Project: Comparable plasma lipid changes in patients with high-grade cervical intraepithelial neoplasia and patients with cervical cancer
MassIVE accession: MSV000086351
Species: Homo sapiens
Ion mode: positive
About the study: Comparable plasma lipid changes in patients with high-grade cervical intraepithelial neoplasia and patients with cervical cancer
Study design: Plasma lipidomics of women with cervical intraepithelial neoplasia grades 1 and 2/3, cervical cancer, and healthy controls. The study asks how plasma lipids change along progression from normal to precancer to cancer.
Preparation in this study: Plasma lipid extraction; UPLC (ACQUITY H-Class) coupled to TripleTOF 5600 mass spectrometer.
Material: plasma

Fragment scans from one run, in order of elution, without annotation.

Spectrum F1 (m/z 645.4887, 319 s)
    m/z: 261.138, rel: 51
    m/z: 636.972, rel: 102
    m/z: 645.484, rel: 999
    m/z: 645.494, rel: 845

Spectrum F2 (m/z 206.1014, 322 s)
    m/z: 146.912, rel: 160
    m/z: 146.923, rel: 160
    m/z: 149.020, rel: 366
    m/z: 149.026, rel: 474
    m/z: 150.020, rel: 474
    m/z: 150.027, rel: 999

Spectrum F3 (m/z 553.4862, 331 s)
    m/z: 491.795, rel: 44
    m/z: 536.443, rel: 88
    m/z: 536.453, rel: 136
    m/z: 536.462, rel: 180
    m/z: 553.481, rel: 999
    m/z: 553.488, rel: 779

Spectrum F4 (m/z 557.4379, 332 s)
    m/z: 149.868, rel: 34
    m/z: 548.896, rel: 68
    m/z: 557.433, rel: 999
    m/z: 557.443, rel: 644

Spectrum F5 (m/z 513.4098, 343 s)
    m/z: 59.065, rel: 39
    m/z: 453.309, rel: 39
    m/z: 455.381, rel: 39
    m/z: 469.127, rel: 39
    m/z: 497.127, rel: 39
    m/z: 504.865, rel: 39
    m/z: 504.881, rel: 120
    m/z: 505.379, rel: 39
    m/z: 513.406, rel: 999

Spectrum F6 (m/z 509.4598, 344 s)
    m/z: 59.062, rel: 54
    m/z: 492.415, rel: 277
    m/z: 492.424, rel: 608
    m/z: 492.443, rel: 277
    m/z: 507.879, rel: 109
    m/z: 509.456, rel: 999
    m/z: 509.462, rel: 500

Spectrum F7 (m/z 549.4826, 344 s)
    m/z: 59.064, rel: 93
    m/z: 540.876, rel: 93
    m/z: 540.902, rel: 191
    m/z: 549.476, rel: 999
    m/z: 549.489, rel: 574

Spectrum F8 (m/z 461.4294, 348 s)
    m/z: 429.091, rel: 227
    m/z: 445.110, rel: 840
    m/z: 445.119, rel: 999
    m/z: 452.846, rel: 386
    m/z: 461.428, rel: 840

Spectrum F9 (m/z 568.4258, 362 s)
    m/z: 476.358, rel: 133
    m/z: 480.979, rel: 93
    m/z: 551.426, rel: 133
    m/z: 551.439, rel: 226
    m/z: 551.466, rel: 186
    m/z: 568.422, rel: 999
    m/z: 568.433, rel: 679

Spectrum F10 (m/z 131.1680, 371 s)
    m/z: 58.076, rel: 999
    m/z: 73.034, rel: 999
    m/z: 74.097, rel: 999
    m/z: 88.115, rel: 999
    m/z: 88.122, rel: 999
    m/z: 89.030, rel: 999
    m/z: 89.059, rel: 999
    m/z: 89.073, rel: 999
    m/z: 89.110, rel: 999

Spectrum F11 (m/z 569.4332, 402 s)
    m/z: 285.214, rel: 108
    m/z: 551.423, rel: 215
    m/z: 569.427, rel: 999
    m/z: 569.440, rel: 891

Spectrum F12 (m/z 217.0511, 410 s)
    m/z: 111.113, rel: 162
    m/z: 158.003, rel: 414
    m/z: 158.010, rel: 999
    m/z: 173.076, rel: 252
    m/z: 175.984, rel: 162
    m/z: 217.050, rel: 333

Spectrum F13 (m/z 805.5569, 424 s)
    m/z: 59.059, rel: 32
    m/z: 745.754, rel: 64
    m/z: 752.653, rel: 32
    m/z: 805.546, rel: 802
    m/z: 805.554, rel: 999
    m/z: 805.566, rel: 763

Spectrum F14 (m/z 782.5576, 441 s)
    m/z: 61.086, rel: 32
    m/z: 697.519, rel: 65
    m/z: 782.550, rel: 999
    m/z: 782.562, rel: 753

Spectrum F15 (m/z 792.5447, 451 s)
    m/z: 96.922, rel: 36
    m/z: 184.069, rel: 72
    m/z: 792.537, rel: 444
    m/z: 792.545, rel: 999

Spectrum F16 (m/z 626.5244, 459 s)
    m/z: 172.118, rel: 47
    m/z: 370.110, rel: 47
    m/z: 506.853, rel: 47
    m/z: 520.862, rel: 47
    m/z: 523.322, rel: 47
    m/z: 538.925, rel: 47
    m/z: 542.717, rel: 47
    m/z: 567.425, rel: 47
    m/z: 626.517, rel: 476
    m/z: 626.524, rel: 999

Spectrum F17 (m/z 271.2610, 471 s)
    m/z: 55.063, rel: 75
    m/z: 59.059, rel: 75
    m/z: 83.091, rel: 150
    m/z: 127.089, rel: 75
    m/z: 128.953, rel: 75
    m/z: 131.110, rel: 75
    m/z: 155.148, rel: 75
    m/z: 229.110, rel: 150
    m/z: 253.214, rel: 150
    m/z: 271.259, rel: 999

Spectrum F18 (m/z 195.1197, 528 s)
    m/z: 88.116, rel: 54
    m/z: 89.062, rel: 168
    m/z: 133.085, rel: 109
    m/z: 133.096, rel: 54
    m/z: 148.987, rel: 54
    m/z: 151.090, rel: 54
    m/z: 163.076, rel: 168
    m/z: 177.090, rel: 109
    m/z: 195.116, rel: 500
    m/z: 195.122, rel: 999

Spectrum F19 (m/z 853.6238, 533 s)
    m/z: 795.545, rel: 317
    m/z: 795.557, rel: 453
    m/z: 795.565, rel: 453
    m/z: 795.577, rel: 682
    m/z: 795.593, rel: 361
    m/z: 853.619, rel: 823
    m/z: 853.635, rel: 999

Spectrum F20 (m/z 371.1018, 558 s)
    m/z: 59.065, rel: 109
    m/z: 266.986, rel: 109
    m/z: 355.058, rel: 386
    m/z: 355.074, rel: 445
    m/z: 355.090, rel: 168
    m/z: 371.097, rel: 999
    m/z: 371.106, rel: 722

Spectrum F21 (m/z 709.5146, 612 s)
    m/z: 608.395, rel: 71
    m/z: 663.440, rel: 111
    m/z: 663.455, rel: 146
    m/z: 663.462, rel: 146
    m/z: 664.434, rel: 71
    m/z: 664.452, rel: 111
    m/z: 664.467, rel: 111
    m/z: 709.511, rel: 746
    m/z: 709.518, rel: 999

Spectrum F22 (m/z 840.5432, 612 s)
    m/z: 178.120, rel: 859
    m/z: 178.128, rel: 399
    m/z: 721.476, rel: 174
    m/z: 721.499, rel: 342
    m/z: 721.514, rel: 399
    m/z: 840.536, rel: 887
    m/z: 840.544, rel: 875
    m/z: 840.552, rel: 999

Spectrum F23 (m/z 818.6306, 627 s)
    m/z: 760.552, rel: 255
    m/z: 760.564, rel: 555
    m/z: 760.580, rel: 510
    m/z: 760.587, rel: 555
    m/z: 760.607, rel: 255
    m/z: 818.630, rel: 999
    m/z: 818.642, rel: 966

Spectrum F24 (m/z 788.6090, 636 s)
    m/z: 133.088, rel: 48
    m/z: 184.067, rel: 48
    m/z: 730.498, rel: 48
    m/z: 730.579, rel: 48
    m/z: 757.322, rel: 48
    m/z: 758.707, rel: 48
    m/z: 766.335, rel: 48
    m/z: 786.087, rel: 48
    m/z: 788.608, rel: 999
    m/z: 788.616, rel: 706

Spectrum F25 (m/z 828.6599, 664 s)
    m/z: 770.571, rel: 330
    m/z: 770.583, rel: 454
    m/z: 770.591, rel: 669
    m/z: 770.603, rel: 999
    m/z: 770.614, rel: 740
    m/z: 770.622, rel: 537
    m/z: 828.649, rel: 931
    m/z: 828.657, rel: 788
    m/z: 828.665, rel: 800

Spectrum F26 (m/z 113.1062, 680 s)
    m/z: 56.056, rel: 85
    m/z: 69.036, rel: 174
    m/z: 69.041, rel: 42
    m/z: 69.049, rel: 42
    m/z: 70.069, rel: 42
    m/z: 71.087, rel: 42
    m/z: 84.081, rel: 42
    m/z: 85.000, rel: 42
    m/z: 113.107, rel: 999
    m/z: 113.110, rel: 523

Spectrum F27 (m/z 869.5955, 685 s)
    m/z: 786.582, rel: 268
    m/z: 788.604, rel: 268
    m/z: 811.579, rel: 463
    m/z: 811.596, rel: 999
    m/z: 811.604, rel: 463
    m/z: 811.612, rel: 463
    m/z: 811.624, rel: 463
    m/z: 869.592, rel: 882
    m/z: 869.604, rel: 757

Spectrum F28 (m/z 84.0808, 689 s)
    m/z: 84.045, rel: 283
    m/z: 84.054, rel: 96
    m/z: 84.071, rel: 187
    m/z: 84.079, rel: 766
    m/z: 84.082, rel: 999

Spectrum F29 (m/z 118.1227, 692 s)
    m/z: 58.069, rel: 82
    m/z: 59.082, rel: 127
    m/z: 86.094, rel: 169
    m/z: 86.096, rel: 292
    m/z: 86.104, rel: 127
    m/z: 101.117, rel: 127
    m/z: 118.119, rel: 604
    m/z: 118.122, rel: 999
    m/z: 118.125, rel: 637

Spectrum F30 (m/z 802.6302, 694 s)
    m/z: 134.904, rel: 53
    m/z: 613.512, rel: 53
    m/z: 744.565, rel: 166
    m/z: 744.619, rel: 107
    m/z: 802.625, rel: 726
    m/z: 802.633, rel: 999

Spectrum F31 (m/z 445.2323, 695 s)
    m/z: 59.061, rel: 145
    m/z: 59.066, rel: 145
    m/z: 59.071, rel: 93
    m/z: 340.995, rel: 93
    m/z: 341.021, rel: 93
    m/z: 429.079, rel: 93
    m/z: 429.097, rel: 191
    m/z: 445.234, rel: 999

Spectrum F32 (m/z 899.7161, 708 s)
    m/z: 812.603, rel: 662
    m/z: 812.611, rel: 999
    m/z: 812.623, rel: 890
    m/z: 812.635, rel: 554
    m/z: 812.643, rel: 554
    m/z: 813.626, rel: 217
    m/z: 899.710, rel: 337
    m/z: 899.727, rel: 391

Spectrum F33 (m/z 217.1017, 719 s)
    m/z: 98.979, rel: 162
    m/z: 111.116, rel: 162
    m/z: 129.126, rel: 252
    m/z: 158.006, rel: 496
    m/z: 158.010, rel: 496
    m/z: 173.078, rel: 162
    m/z: 199.169, rel: 162
    m/z: 217.100, rel: 999

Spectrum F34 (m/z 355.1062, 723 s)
    m/z: 59.062, rel: 81
    m/z: 88.119, rel: 81
    m/z: 266.986, rel: 81
    m/z: 268.158, rel: 81
    m/z: 272.166, rel: 81
    m/z: 273.074, rel: 81
    m/z: 295.017, rel: 81
    m/z: 295.090, rel: 81
    m/z: 355.101, rel: 666
    m/z: 355.107, rel: 999

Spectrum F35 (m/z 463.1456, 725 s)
    m/z: 342.018, rel: 223
    m/z: 430.087, rel: 331
    m/z: 430.101, rel: 223
    m/z: 446.097, rel: 223
    m/z: 446.106, rel: 277
    m/z: 446.112, rel: 885
    m/z: 446.118, rel: 554
    m/z: 446.124, rel: 999
    m/z: 446.133, rel: 445
    m/z: 463.147, rel: 885

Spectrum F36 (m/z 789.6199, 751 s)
    m/z: 153.092, rel: 29
    m/z: 173.109, rel: 29
    m/z: 184.071, rel: 57
    m/z: 631.163, rel: 29
    m/z: 641.520, rel: 29
    m/z: 685.034, rel: 29
    m/z: 789.613, rel: 884
    m/z: 789.621, rel: 999

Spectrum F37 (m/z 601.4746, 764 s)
    m/z: 599.661, rel: 192
    m/z: 601.472, rel: 999
    m/z: 601.482, rel: 807

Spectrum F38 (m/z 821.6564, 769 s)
    m/z: 762.596, rel: 102
    m/z: 763.572, rel: 369
    m/z: 763.580, rel: 318
    m/z: 763.587, rel: 471
    m/z: 763.599, rel: 999
    m/z: 763.611, rel: 374
    m/z: 763.619, rel: 364
    m/z: 763.630, rel: 364
    m/z: 821.649, rel: 584
    m/z: 821.657, rel: 681

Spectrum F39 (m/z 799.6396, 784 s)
    m/z: 788.589, rel: 231
    m/z: 788.605, rel: 306
    m/z: 799.630, rel: 924
    m/z: 799.642, rel: 999
    m/z: 799.650, rel: 843

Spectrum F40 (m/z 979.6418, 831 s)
    m/z: 80.993, rel: 53
    m/z: 919.617, rel: 165
    m/z: 979.628, rel: 611
    m/z: 979.642, rel: 999
    m/z: 979.655, rel: 776

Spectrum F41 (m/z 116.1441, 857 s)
    m/z: 72.083, rel: 6
    m/z: 74.098, rel: 148
    m/z: 116.144, rel: 999

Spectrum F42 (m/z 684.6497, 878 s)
    m/z: 684.547, rel: 595
    m/z: 684.558, rel: 542
    m/z: 684.569, rel: 436
    m/z: 684.576, rel: 436
    m/z: 684.595, rel: 999
    m/z: 684.609, rel: 553
    m/z: 684.617, rel: 946
    m/z: 684.628, rel: 786
    m/z: 684.643, rel: 781
    m/z: 684.665, rel: 553

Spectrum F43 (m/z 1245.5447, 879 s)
    m/z: 837.639, rel: 120
    m/z: 837.676, rel: 187
    m/z: 1245.536, rel: 999
    m/z: 1245.546, rel: 884
    m/z: 1245.556, rel: 692

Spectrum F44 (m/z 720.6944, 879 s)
    m/z: 604.587, rel: 64
    m/z: 690.850, rel: 64
    m/z: 720.685, rel: 999
    m/z: 720.693, rel: 807
    m/z: 720.701, rel: 807

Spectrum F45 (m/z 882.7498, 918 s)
    m/z: 859.760, rel: 54
    m/z: 882.738, rel: 999
    m/z: 882.751, rel: 951
    m/z: 882.759, rel: 879

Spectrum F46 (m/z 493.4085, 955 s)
    m/z: 102.123, rel: 243
    m/z: 102.129, rel: 430
    m/z: 435.256, rel: 430
    m/z: 435.262, rel: 570
    m/z: 435.267, rel: 570
    m/z: 493.402, rel: 999
    m/z: 493.415, rel: 663

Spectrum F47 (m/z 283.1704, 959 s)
    m/z: 59.064, rel: 81
    m/z: 133.085, rel: 81
    m/z: 177.107, rel: 122
    m/z: 179.028, rel: 81
    m/z: 224.115, rel: 81
    m/z: 265.115, rel: 81
    m/z: 283.170, rel: 999

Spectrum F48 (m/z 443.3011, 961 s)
    m/z: 59.061, rel: 299
    m/z: 383.247, rel: 115
    m/z: 426.303, rel: 115
    m/z: 443.298, rel: 942
    m/z: 443.304, rel: 999

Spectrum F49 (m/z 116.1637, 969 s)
    m/z: 72.085, rel: 45
    m/z: 74.100, rel: 999

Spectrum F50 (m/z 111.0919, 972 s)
    m/z: 55.054, rel: 54
    m/z: 68.052, rel: 168
    m/z: 68.057, rel: 54
    m/z: 69.066, rel: 109
    m/z: 69.071, rel: 109
    m/z: 69.080, rel: 54
    m/z: 70.068, rel: 54
    m/z: 81.044, rel: 54
    m/z: 83.061, rel: 168
    m/z: 111.092, rel: 999

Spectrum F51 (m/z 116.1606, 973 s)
    m/z: 72.081, rel: 51
    m/z: 74.098, rel: 999

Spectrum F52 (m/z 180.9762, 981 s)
    m/z: 122.972, rel: 402
    m/z: 122.989, rel: 500
    m/z: 139.997, rel: 999
    m/z: 140.002, rel: 402
    m/z: 163.965, rel: 304
    m/z: 163.997, rel: 598
    m/z: 180.977, rel: 695

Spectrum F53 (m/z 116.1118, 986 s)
    m/z: 72.081, rel: 46
    m/z: 74.099, rel: 999

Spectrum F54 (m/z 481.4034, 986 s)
    m/z: 481.248, rel: 601
    m/z: 481.258, rel: 437
    m/z: 481.264, rel: 359
    m/z: 481.270, rel: 359
    m/z: 481.276, rel: 359
    m/z: 481.326, rel: 242
    m/z: 481.391, rel: 757
    m/z: 481.400, rel: 999
    m/z: 481.409, rel: 796
    m/z: 481.425, rel: 359

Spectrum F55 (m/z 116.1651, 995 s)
    m/z: 72.082, rel: 52
    m/z: 74.099, rel: 999

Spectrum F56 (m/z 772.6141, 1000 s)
    m/z: 564.829, rel: 89
    m/z: 755.593, rel: 277
    m/z: 772.609, rel: 910
    m/z: 772.617, rel: 999
    m/z: 772.625, rel: 732

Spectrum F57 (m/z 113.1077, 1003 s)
    m/z: 55.021, rel: 54
    m/z: 56.057, rel: 54
    m/z: 57.075, rel: 54
    m/z: 67.031, rel: 54
    m/z: 68.970, rel: 54
    m/z: 69.034, rel: 109
    m/z: 69.038, rel: 168
    m/z: 84.080, rel: 54
    m/z: 113.105, rel: 445
    m/z: 113.108, rel: 999

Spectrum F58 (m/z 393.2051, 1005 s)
    m/z: 149.022, rel: 150
    m/z: 150.025, rel: 150
    m/z: 150.032, rel: 150
    m/z: 151.020, rel: 97
    m/z: 280.161, rel: 199
    m/z: 281.158, rel: 150
    m/z: 393.203, rel: 999
    m/z: 393.209, rel: 946

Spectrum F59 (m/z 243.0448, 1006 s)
    m/z: 113.054, rel: 112
    m/z: 124.968, rel: 112
    m/z: 141.993, rel: 221
    m/z: 142.002, rel: 148
    m/z: 165.992, rel: 148
    m/z: 183.022, rel: 775
    m/z: 184.990, rel: 297
    m/z: 184.996, rel: 185
    m/z: 187.147, rel: 148
    m/z: 243.045, rel: 999

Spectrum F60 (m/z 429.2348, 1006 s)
    m/z: 59.061, rel: 107
    m/z: 429.237, rel: 999
